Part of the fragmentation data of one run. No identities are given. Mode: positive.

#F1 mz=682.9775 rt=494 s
679.454   100
679.962   40
175.136   36
117.095   29
389.251   21
131.072   20
680.455   18
115.082   16
681.415   16
651.392   15
177.116   15
678.965   13
133.088   12
103.042   12

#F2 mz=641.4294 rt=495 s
175.136   100
612.415   87
117.094   82
612.919   68
389.215   57
563.338   53
505.309   48
447.263   48
186.129   46
117.060   45
157.126   44
389.248   43
448.259   41
115.077   38

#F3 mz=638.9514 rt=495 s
175.137   100
117.094   79
505.300   50
612.417   49
612.910   44
447.259   41
233.179   38
389.252   29
117.058   29
563.342   28
389.219   28
621.387   25
581.382   20
157.126   19

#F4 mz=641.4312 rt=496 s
117.095   100
175.136   61
447.262   48
612.411   45
389.218   41
117.058   38
505.307   38
612.920   36
621.389   33
563.342   31
389.251   28
186.128   24
313.202   24
613.420   23

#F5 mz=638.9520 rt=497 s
175.137   100
612.418   71
447.257   69
117.095   67
389.216   66
612.916   66
117.058   62
563.339   47
505.326   46
635.429   43
389.250   43
581.242   43
233.179   42
99.084   36

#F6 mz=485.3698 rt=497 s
483.381   100

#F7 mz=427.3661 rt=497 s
165.095   100
205.123   18
191.109   17
149.100   15
166.097   13
177.094   10
163.115   10
97.105   6
189.099   6
204.117   5
219.143   5
203.110   5
231.140   5
135.119   4

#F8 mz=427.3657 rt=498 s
165.094   100
205.124   15
166.098   12
177.094   12
149.100   11
191.110   11
137.100   8
203.109   7
135.083   6
219.142   5
163.112   5
109.104   4
83.091   4
151.079   4

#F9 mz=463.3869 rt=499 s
165.094   100
205.124   17
191.109   15
427.357   15
149.100   11
177.092   10
231.142   9
166.097   9
163.114   9
203.107   8
428.360   7
219.141   5
206.132   5
69.075   5

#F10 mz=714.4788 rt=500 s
117.094   100
175.135   49
709.435   43
186.128   39
651.392   38
389.251   37
233.178   36
103.042   35
593.350   34
157.123   32
535.304   32
477.268   31
313.198   26
505.335   25

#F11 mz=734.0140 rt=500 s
117.095   100
175.135   92
463.252   42
157.123   40
233.176   39
103.043   37
186.127   34
87.048   32
730.491   31
313.201   30
730.994   29
447.292   29
389.254   27
637.381   27

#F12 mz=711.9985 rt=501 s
117.095   100
175.136   78
709.435   54
389.252   44
233.176   41
157.123   36
477.273   35
419.223   33
108.090   32
157.109   31
651.389   27
291.219   26
103.043   24
593.349   22

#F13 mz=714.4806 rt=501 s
117.095   100
175.136   77
233.177   58
389.253   55
477.267   52
593.350   48
535.310   46
186.126   44
651.393   44
419.224   41
103.044   41
447.295   40
361.184   38
157.107   37

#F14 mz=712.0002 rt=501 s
117.095   100
175.135   77
389.251   48
233.178   46
157.124   44
651.395   43
419.228   41
186.127   39
447.295   39
593.346   37
103.043   33
361.187   33
157.108   32
709.444   29

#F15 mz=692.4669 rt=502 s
117.095   100
175.136   80
186.128   39
389.253   38
433.242   38
157.108   36
157.126   33
607.363   32
103.043   32
665.409   28
375.201   28
313.200   24
233.179   22
549.322   20

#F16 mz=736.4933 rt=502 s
175.136   100
117.094   92
115.079   62
186.125   47
157.125   40
233.178   40
157.107   38
695.415   34
215.147   33
505.337   31
313.197   30
447.295   29
405.212   28
389.253   28

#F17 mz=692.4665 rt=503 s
117.094   100
175.136   91
549.326   60
607.367   56
447.296   52
103.043   50
157.106   49
433.240   46
491.285   42
389.248   40
233.177   38
375.199   36
186.127   35
663.453   34

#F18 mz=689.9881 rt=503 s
117.094   100
175.135   98
103.043   57
389.252   50
665.410   45
233.178   41
108.090   37
375.202   36
491.288   33
157.123   33
607.370   32
87.050   29
433.237   29
447.295   29

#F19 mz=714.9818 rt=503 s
117.095   100
175.135   71
389.253   48
419.230   48
477.270   40
713.462   40
709.431   35
157.107   34
651.395   32
447.290   32
103.043   30
87.048   30
186.126   30
157.128   28

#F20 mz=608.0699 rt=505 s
369.353   100
370.355   32
285.260   14
257.229   13
205.198   13
149.135   13
189.166   12
135.121   12
163.152   12
203.181   11
109.105   11
217.198   9
123.120   9
179.183   8

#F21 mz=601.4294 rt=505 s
389.251   100
447.294   59
175.137   58
505.337   49
563.382   37
331.211   36
117.094   35
597.344   31
233.177   24
539.302   22
481.262   21
369.352   20
313.205   20
99.084   18

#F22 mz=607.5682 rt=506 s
369.353   100
370.356   37
149.136   16
189.166   15
257.229   14
135.120   14
285.259   13
109.106   13
203.181   13
163.151   12
205.196   12
243.214   11
217.197   11
179.181   10

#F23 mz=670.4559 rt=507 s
117.095   100
117.060   56
175.136   56
621.380   44
389.253   42
641.438   41
563.343   38
505.296   33
313.201   33
157.122   32
447.259   32
157.109   32
389.216   31
447.290   30

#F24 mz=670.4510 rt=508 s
117.095   100
447.261   63
175.137   63
389.248   55
389.217   51
233.177   43
186.129   40
505.298   36
117.059   35
563.342   33
331.212   32
641.442   30
621.382   30
641.938   30

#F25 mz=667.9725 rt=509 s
665.102   100
664.770   69
117.095   55
665.431   53
447.259   39
175.137   36
389.256   31
665.766   29
233.175   27
641.442   22
331.207   22
255.157   22
117.059   21
157.125   21

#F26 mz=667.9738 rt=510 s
664.765   100
665.098   97
665.437   63
664.453   56
117.095   43
175.138   34
233.177   34
447.264   33
664.953   33
505.301   28
665.772   24
115.079   23
117.059   23
389.215   20

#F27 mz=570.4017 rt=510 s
567.328   100
447.294   97
117.096   87
389.257   82
175.136   82
567.371   79
505.332   74
313.200   60
331.211   59
440.768   55
115.081   53
568.347   53
567.043   52
162.912   52

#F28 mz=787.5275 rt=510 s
117.095   100
175.135   79
233.177   55
739.442   48
681.398   41
505.333   39
389.252   37
157.109   37
447.295   35
313.200   32
99.085   30
186.126   28
157.125   28
623.366   24

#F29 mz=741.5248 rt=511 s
175.135   100
117.095   74
233.178   46
157.125   46
447.295   36
157.106   35
389.255   33
593.351   30
709.438   29
103.042   29
535.309   28
186.126   27
505.337   27
651.394   26

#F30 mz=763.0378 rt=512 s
117.094   100
175.136   94
233.177   50
313.199   42
759.508   38
103.044   37
753.458   34
157.124   33
695.419   30
447.293   28
637.373   28
389.254   28
157.108   27
347.171   27

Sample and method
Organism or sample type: Mus musculus
MS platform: impact
Health: healthy
Latitude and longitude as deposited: 32.84 N, 117.26 W
Treatment: uninfected control
Method: LC-MS C18 positive ESI, maXis Impact
Time: day 35 post-infection
Infection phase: post
Extract: 50% methanol
Material: feces
Keywords: Chagas, fecal, Trypanosoma cruzi
